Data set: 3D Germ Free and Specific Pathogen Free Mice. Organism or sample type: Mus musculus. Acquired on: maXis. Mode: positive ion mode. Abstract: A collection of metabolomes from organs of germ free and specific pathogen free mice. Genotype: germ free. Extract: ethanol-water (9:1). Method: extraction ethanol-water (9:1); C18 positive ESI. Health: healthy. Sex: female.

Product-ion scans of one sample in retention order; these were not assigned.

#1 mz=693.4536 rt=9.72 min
#	mass	Relative
1	211.0951	15
2	227.1317	7
3	349.2355	8
4	349.2710	12
5	350.2770	7
6	351.2482	9
7	367.3214	11
8	437.2145	18
9	505.3532	18
10	693.4551	100

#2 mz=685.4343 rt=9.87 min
#	mass	Relative
1	87.0512	13
2	189.1129	14
3	201.1118	14
4	249.2141	14
5	300.2976	15
6	375.2749	15
7	551.7376	14
8	661.7813	14
9	665.1453	12
10	685.4304	100

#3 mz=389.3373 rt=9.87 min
#	mass	Relative
1	84.0511	7
2	91.0593	8
3	148.9663	10
4	149.0278	100
5	150.0307	10
6	201.0949	8
7	214.1607	8
8	295.1965	8
9	341.1888	14
10	387.2014	14

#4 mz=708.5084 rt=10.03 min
#	mass	Relative
1	184.0753	59
2	495.2595	70
3	496.2744	31
4	551.3281	90
5	552.3339	36
6	607.3877	71
7	608.3889	53
8	663.4492	100
9	664.4559	77
10	708.5170	28

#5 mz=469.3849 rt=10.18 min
#	mass	Relative
1	109.1040	10
2	134.0930	7
3	290.2441	8
4	295.8861	8
5	348.3252	7
6	383.2773	8
7	397.1855	8
8	411.7085	8
9	436.3767	9
10	469.3825	100

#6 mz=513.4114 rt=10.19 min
#	mass	Relative
1	102.0970	11
2	123.1289	11
3	159.1196	13
4	239.0864	12
5	283.2629	15
6	337.2551	19
7	403.3138	10
8	437.8895	11
9	473.3073	10
10	513.4099	100

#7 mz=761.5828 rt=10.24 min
#	mass	Relative
1	54.9670	4
2	86.1044	5
3	101.0926	4
4	143.9820	4
5	184.0762	100
6	185.0806	9
7	607.3868	4
8	757.5596	14
9	758.5656	13
10	759.5648	11

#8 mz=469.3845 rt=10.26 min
#	mass	Relative
1	95.0936	11
2	172.1168	11
3	191.0696	11
4	254.2437	21
5	290.2469	11
6	359.2078	11
7	448.8000	14
8	466.5624	16
9	467.3098	12
10	469.3827	100

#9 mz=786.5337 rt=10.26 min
#	mass	Relative
1	76.9482	8
2	124.0929	54
3	184.0765	100
4	185.0762	21
5	186.1342	10
6	247.1534	8
7	450.2582	9
8	603.5300	14
9	604.5438	8
10	784.5537	11

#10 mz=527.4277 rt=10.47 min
#	mass	Relative
1	85.1096	11
2	131.0582	11
3	142.9459	19
4	158.9182	19
5	323.7617	10
6	372.8495	12
7	473.8349	15
8	525.3444	13
9	525.4595	14
10	527.4295	100

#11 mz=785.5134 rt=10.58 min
#	mass	Relative
1	87.0527	38
2	145.0887	25
3	184.0764	27
4	200.1283	42
5	203.1297	27
6	229.1432	51
7	233.1784	23
8	261.1714	17
9	603.5408	45
10	785.5083	100

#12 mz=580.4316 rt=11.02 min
#	mass	Relative
1	164.9257	26
2	228.1396	27
3	271.1238	20
4	281.3001	23
5	286.2174	82
6	287.2161	20
7	354.2371	21
8	414.2983	100
9	435.2885	18
10	512.4071	18

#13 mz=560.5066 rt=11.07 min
#	mass	Relative
1	89.0674	16
2	145.1028	18
3	237.1475	16
4	245.2323	17
5	264.2678	100
6	265.2699	38
7	282.2752	31
8	303.1305	16
9	502.3597	17
10	515.3347	18

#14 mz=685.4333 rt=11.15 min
#	mass	Relative
1	177.1177	17
2	179.1127	16
3	282.2791	17
4	303.1682	17
5	340.1736	15
6	347.2826	19
7	357.1798	15
8	360.7804	15
9	665.6448	19
10	685.4323	100

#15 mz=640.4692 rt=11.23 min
#	mass	Relative
1	149.1383	6
2	204.1026	24
3	223.2332	5
4	232.1341	100
5	232.1665	5
6	233.1373	24
7	624.4384	11
8	625.4491	6
9	637.5659	5
10	640.4686	11

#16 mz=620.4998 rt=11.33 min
#	mass	Relative
1	201.1174	11
2	202.1561	10
3	203.1324	11
4	241.2640	10
5	282.3172	12
6	286.9815	10
7	560.4378	14
8	604.4720	34
9	606.4709	12
10	620.5016	100

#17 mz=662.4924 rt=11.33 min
#	mass	Relative
1	87.0512	10
2	193.0062	11
3	250.2633	14
4	334.2351	11
5	393.3041	11
6	394.2469	11
7	397.2245	12
8	594.5034	100
9	594.6095	12
10	595.5107	53

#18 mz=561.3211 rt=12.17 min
#	mass	Relative
1	107.9710	15
2	121.1121	15
3	163.0012	15
4	182.8992	14
5	198.0169	15
6	270.9958	13
7	493.2667	13
8	559.3757	57
9	559.5123	57
10	561.3190	100

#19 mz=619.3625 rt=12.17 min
#	mass	Relative
1	89.0673	18
2	216.1407	26
3	228.8218	20
4	261.0655	16
5	301.1811	16
6	454.3619	16
7	489.2617	16
8	583.3966	19
9	616.5661	22
10	619.3644	100

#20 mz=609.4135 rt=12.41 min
#	mass	Relative
1	163.0033	19
2	206.9058	23
3	255.2889	25
4	257.1566	23
5	553.4026	19
6	606.3992	29
7	606.4482	22
8	607.5212	27
9	607.5612	22
10	609.4143	100

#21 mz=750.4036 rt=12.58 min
#	mass	Relative
1	88.0555	12
2	187.1091	14
3	245.1171	13
4	289.1508	13
5	400.3247	14
6	709.3804	100
7	710.3775	88
8	710.5048	13
9	711.3795	34
10	711.4536	13

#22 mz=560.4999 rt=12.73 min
#	mass	Relative
1	82.9560	10
2	90.9893	12
3	158.9641	12
4	168.9038	10
5	277.1405	11
6	287.1637	9
7	330.8390	9
8	333.1860	10
9	392.9577	10
10	560.4968	100

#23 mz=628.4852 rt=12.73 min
#	mass	Relative
1	107.9734	10
2	163.1109	10
3	184.8945	11
4	208.9934	10
5	316.8954	11
6	459.2925	11
7	463.1945	11
8	560.4989	100
9	560.5784	24
10	561.5049	30

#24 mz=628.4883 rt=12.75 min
#	mass	Relative
1	229.1416	8
2	381.1479	7
3	391.2066	7
4	560.5001	100
5	560.5841	8
6	561.4979	53
7	562.5044	16
8	585.5328	11
9	625.5651	12
10	626.3961	8

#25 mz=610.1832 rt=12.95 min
#	mass	Relative
1	221.0865	45
2	239.0971	29
3	281.0506	27
4	282.3151	91
5	285.0067	29
6	300.0696	25
7	355.0683	100
8	355.1161	28
9	356.0732	53
10	357.0648	32

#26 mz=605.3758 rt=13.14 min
#	mass	Relative
1	109.1077	12
2	282.3108	15
3	520.5751	12
4	536.7387	11
5	537.3882	100
6	538.3940	31
7	539.3950	19
8	602.4645	11
9	602.5447	10
10	603.4031	27

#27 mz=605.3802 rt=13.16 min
#	mass	Relative
1	117.0950	12
2	282.3147	18
3	300.3025	15
4	520.5726	15
5	537.0812	12
6	537.3892	100
7	537.4624	13
8	538.3942	25
9	539.3939	23
10	603.3945	30

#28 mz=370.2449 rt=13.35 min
#	mass	Relative
1	124.0921	100
2	125.0952	26
3	126.0694	15
4	189.1103	22
5	189.1274	15
6	214.1252	17
7	230.1394	29
8	237.1416	16
9	272.1797	17
10	324.3234	25
